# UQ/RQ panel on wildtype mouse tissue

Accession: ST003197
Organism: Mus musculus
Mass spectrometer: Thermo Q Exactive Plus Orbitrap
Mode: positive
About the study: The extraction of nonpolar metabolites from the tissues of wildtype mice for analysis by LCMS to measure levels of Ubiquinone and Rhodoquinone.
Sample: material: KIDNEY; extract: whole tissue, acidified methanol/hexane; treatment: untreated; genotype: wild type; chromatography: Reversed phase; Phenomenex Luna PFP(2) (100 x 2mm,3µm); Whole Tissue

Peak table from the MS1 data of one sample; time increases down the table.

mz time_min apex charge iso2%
854.736 6.38 2.7e4 - -
938.718 6.38 2.4e4 - -
936.691 6.39 4.0e4 - -
912.721 6.39 4.0e4 - -
871.726 6.39 3.8e4 - -
625.398 6.39 3.1e4 1 -
816.664 6.39 2.6e4 - -
876.810 6.39 2.5e4 - -
886.701 6.39 1.9e4 - -
748.550 6.40 2.1e4 - -
799.691 6.42 4.1e4 1 -
795.741 6.42 2.6e4 - -
815.664 6.44 4.8e4 - -
937.706 6.44 4.4e4 - -
908.677 6.44 2.2e4 - -
935.699 6.45 6.9e4 - -
910.687 6.45 4.2e4 - -
944.750 6.45 2.7e4 - -
764.529 6.45 1.7e4 - -
777.579 6.45 1.7e4 - -
865.684 6.46 2.3e4 1 -
751.521 6.46 1.8e4 - -
772.508 6.48 2.1e4 - -
727.465 6.48 1.8e4 - -
892.681 6.49 2.8e4 - -
938.707 6.49 2.3e4 - -
652.632 6.49 2.2e4 1 -
933.694 6.50 3.7e4 - -
941.745 6.50 3.6e4 - -
948.718 6.50 1.8e4 - -
987.716 6.52 2.4e4 1 75
953.822 6.53 2.0e4 1 -
941.728 6.54 3.1e4 - -
998.764 6.54 1.8e4 - -
943.714 6.55 3.7e4 1 -
976.847 6.55 3.2e4 1 51
810.551 6.55 2.5e4 - -
948.704 6.55 1.7e4 - -
773.444 6.55 1.7e4 - -
923.760 6.56 6.2e4 - -
933.716 6.56 6.1e4 1 -
880.626 6.56 5.1e4 - -
927.819 6.56 3.8e4 - -
701.414 6.56 3.7e4 1 -
936.705 6.56 2.8e4 - -
670.629 6.56 2.7e4 - -
938.725 6.56 2.2e4 - -
889.660 6.56 1.9e4 - -
981.793 6.57 3.9e4 1 35
621.433 6.57 2.9e4 - -
912.792 6.58 3.8e4 - -
949.695 6.58 2.8e4 - -
624.599 6.58 2.4e4 - -
997.765 6.58 2.4e4 - -
686.424 6.58 2.2e4 - -
884.693 6.59 3.2e4 - -
753.521 6.59 2.0e4 - -
751.534 6.59 1.8e4 - -
819.594 6.59 1.7e4 1 -
928.804 6.60 1.8e4 - -
681.487 6.61 4.3e4 - -
863.800 6.61 1.8e4 - -
631.551 6.62 2.3e4 - -
914.795 6.62 2.3e4 - -
732.557 6.62 2.2e4 - -
767.531 6.62 2.1e4 - -
669.435 6.62 1.9e4 - -
677.486 6.62 1.8e4 - -
615.588 6.63 4.8e4 - -
952.844 6.63 2.8e4 - -
871.744 6.63 2.2e4 - -
665.630 6.63 1.9e4 - -
683.639 6.63 1.8e4 1 -
834.757 6.64 6.9e4 1 -
682.637 6.66 3.7e4 - -
664.624 6.67 4.6e4 - -
841.693 6.67 3.1e4 - -
750.523 6.67 2.5e4 - -
811.571 6.67 1.8e4 - -
941.704 6.68 2.5e4 - -
944.737 6.68 2.4e4 - -
618.627 6.68 1.8e4 - -
746.557 6.69 1.8e4 - -
952.830 6.70 3.2e4 - -
938.698 6.70 2.6e4 - -
963.713 6.71 4.8e4 1 -
913.711 6.71 3.1e4 - -
939.711 6.71 2.8e4 - -
677.471 6.71 2.2e4 - -
884.667 6.71 2.1e4 - -
817.585 6.71 1.7e4 - -
990.730 6.72 2.2e4 - -
930.864 6.78 2.5e4 - -
669.423 6.78 2.4e4 1 -
686.543 6.79 2.6e4 - -
788.608 6.80 1.7e4 - -
857.778 6.82 2.4e4 - -
904.841 6.83 3.1e4 - -
956.876 6.83 2.2e4 - -
661.508 6.83 2.1e4 - -
936.724 6.83 1.7e4 - -
928.850 6.84 3.0e4 - -
878.796 6.84 1.8e4 - -
767.536 6.84 1.8e4 - -
873.738 6.86 1.9e4 - -
639.410 6.86 1.8e4 - -
851.795 6.87 3.8e4 - -
600.471 6.87 3.6e4 - -
750.531 6.88 2.0e4 - -
677.483 6.90 1.9e4 - -
868.705 6.92 2.2e4 - -
937.714 6.93 6.1e4 - -
872.710 6.93 5.0e4 - -
645.506 6.93 2.0e4 - -
791.556 6.93 1.8e4 - -
686.409 6.93 1.8e4 - -
667.644 6.94 5.1e4 - -
884.678 6.94 2.4e4 - -
940.723 6.94 1.8e4 - -
732.550 6.97 1.9e4 - -
912.704 6.98 5.4e4 1 -
938.710 6.98 5.2e4 - -
973.762 6.98 4.2e4 1 -
915.674 6.98 3.8e4 - -
945.733 6.98 3.2e4 - -
686.545 6.98 2.4e4 - -
887.714 6.98 2.2e4 - -
610.186 6.98 2.1e4 - -
683.434 6.98 2.0e4 - -
940.708 6.98 2.0e4 - -
686.422 6.98 1.9e4 - -
841.681 6.98 1.9e4 1 -
891.683 6.99 4.6e4 - -
868.696 6.99 3.7e4 - -
635.462 6.99 3.3e4 - -
918.699 6.99 3.3e4 - -
701.402 6.99 2.9e4 - -
748.549 6.99 2.0e4 - -
883.671 7.00 4.3e4 - -
936.717 7.00 3.2e4 - -
952.852 7.00 2.5e4 - -
617.470 7.00 1.9e4 - -
953.832 7.00 1.8e4 - -
957.794 7.01 4.7e4 1 34
727.457 7.01 1.8e4 - -
638.615 7.04 2.4e4 - -
640.595 7.05 2.1e4 - -
753.517 7.05 1.7e4 - -
621.446 7.06 3.0e4 - -
710.512 7.06 2.5e4 - -
677.474 7.06 1.9e4 - -
791.544 7.06 1.9e4 - -
908.686 7.07 2.0e4 - -
914.834 7.08 4.6e4 - -
751.529 7.12 1.8e4 - -
916.849 7.14 2.4e4 - -
877.719 7.14 1.9e4 - -
951.709 7.15 3.3e4 1 -
872.770 7.16 2.2e4 - -
912.719 7.17 4.5e4 - -
843.715 7.17 2.2e4 - -
925.708 7.18 3.6e4 - -
877.728 7.18 2.3e4 - -
841.733 7.19 6.5e4 1 -
610.611 7.19 3.7e4 - -
927.688 7.19 2.1e4 - -
945.728 7.19 2.1e4 - -
835.588 7.19 1.8e4 - -
967.697 7.19 1.7e4 - -
857.698 7.20 5.2e4 1 31
836.769 7.20 2.7e4 - -
638.604 7.20 2.1e4 - -
626.666 7.21 3.5e4 - -
686.433 7.21 2.5e4 - -
788.609 7.21 1.9e4 - -
638.614 7.23 2.1e4 - -
685.423 7.25 4.2e4 - -
912.707 7.26 3.7e4 - -
936.717 7.26 3.1e4 - -
843.699 7.26 2.2e4 - -
649.438 7.26 2.2e4 - -
942.706 7.26 2.1e4 - -
945.722 7.26 1.9e4 1 -
627.666 7.26 1.9e4 - -
992.746 7.29 3.0e4 1 -
975.767 7.29 2.8e4 - -
965.727 7.30 4.3e4 - -
967.729 7.30 3.1e4 - -
751.528 7.30 2.0e4 - -
991.744 7.31 2.1e4 - -
704.515 7.31 1.9e4 - -
753.517 7.31 1.8e4 - -
661.492 7.31 1.8e4 - -
677.475 7.33 2.4e4 - -
669.421 7.33 2.4e4 - -
976.770 7.33 2.2e4 1 -
605.422 7.33 2.0e4 - -
631.552 7.34 2.5e4 - -
693.470 7.34 1.7e4 - -
621.441 7.35 3.4e4 - -
